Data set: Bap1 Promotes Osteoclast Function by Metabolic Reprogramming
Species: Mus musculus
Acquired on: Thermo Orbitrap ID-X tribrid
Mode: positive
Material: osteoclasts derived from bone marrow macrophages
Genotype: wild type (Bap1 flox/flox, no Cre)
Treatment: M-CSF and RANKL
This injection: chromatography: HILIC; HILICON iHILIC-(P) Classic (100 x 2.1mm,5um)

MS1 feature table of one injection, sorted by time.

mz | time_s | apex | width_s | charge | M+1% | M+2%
196.067 | 215 | 2.0e4 | 9 | - | - | -
418.553 | 215 | 1.5e4 | 18 | - | - | -
479.261 | 215 | 1.4e4 | 9 | - | - | -
312.363 | 217 | 1.6e5 | 9 | 1 | 28 | -
446.054 | 217 | 9.5e4 | 25 | 1 | 22 | -
712.068 | 217 | 6.5e4 | 23 | - | - | -
232.044 | 217 | 3.9e4 | 19 | - | - | -
710.071 | 217 | 3.0e4 | 18 | - | - | -
605.063 | 217 | 3.0e4 | 16 | - | - | -
368.352 | 217 | 2.3e4 | 7 | - | - | -
723.052 | 217 | 1.7e4 | 23 | - | - | -
596.293 | 217 | 1.7e4 | 23 | - | - | -
79.229 | 217 | 1.1e4 | 16 | - | - | -
79.007 | 217 | 8.8e3 | 12 | - | - | -
407.265 | 219 | 1.3e5 | 21 | - | - | -
118.093 | 219 | 4.0e4 | 9 | - | - | -
499.057 | 219 | 3.9e4 | 28 | - | - | -
495.238 | 219 | 3.1e4 | 19 | - | - | -
118.077 | 219 | 2.3e4 | 10 | - | - | -
550.063 | 219 | 2.1e4 | 19 | - | - | -
118.079 | 219 | 1.6e4 | 7 | - | - | -
435.271 | 220 | 7.0e4 | 24 | - | - | -
270.316 | 220 | 5.2e4 | 7 | - | - | -
235.165 | 220 | 5.2e4 | 7 | - | - | -
222.149 | 220 | 2.6e4 | 27 | - | - | -
88.064 | 220 | 1.6e4 | 14 | - | - | -
118.092 | 222 | 5.9e4 | 12 | - | - | -
400.379 | 222 | 5.2e4 | 8 | - | - | -
794.854 | 222 | 3.2e4 | 9 | - | - | -
808.586 | 222 | 2.8e4 | 12 | - | - | -
262.165 | 224 | 1.7e5 | 13 | - | - | -
137.051 | 227 | 1.6e5 | 13 | - | - | -
137.042 | 227 | 1.6e5 | 17 | - | - | -
559.151 | 227 | 1.3e5 | 15 | 1 | 23 | -
173.477 | 227 | 1.3e5 | 12 | - | - | -
137.052 | 227 | 1.2e5 | 13 | - | - | -
145.049 | 227 | 6.8e4 | 10 | - | - | -
640.439 | 227 | 5.6e4 | 10 | - | - | -
629.839 | 227 | 4.4e4 | 12 | - | - | -
480.176 | 227 | 4.2e4 | 15 | - | - | -
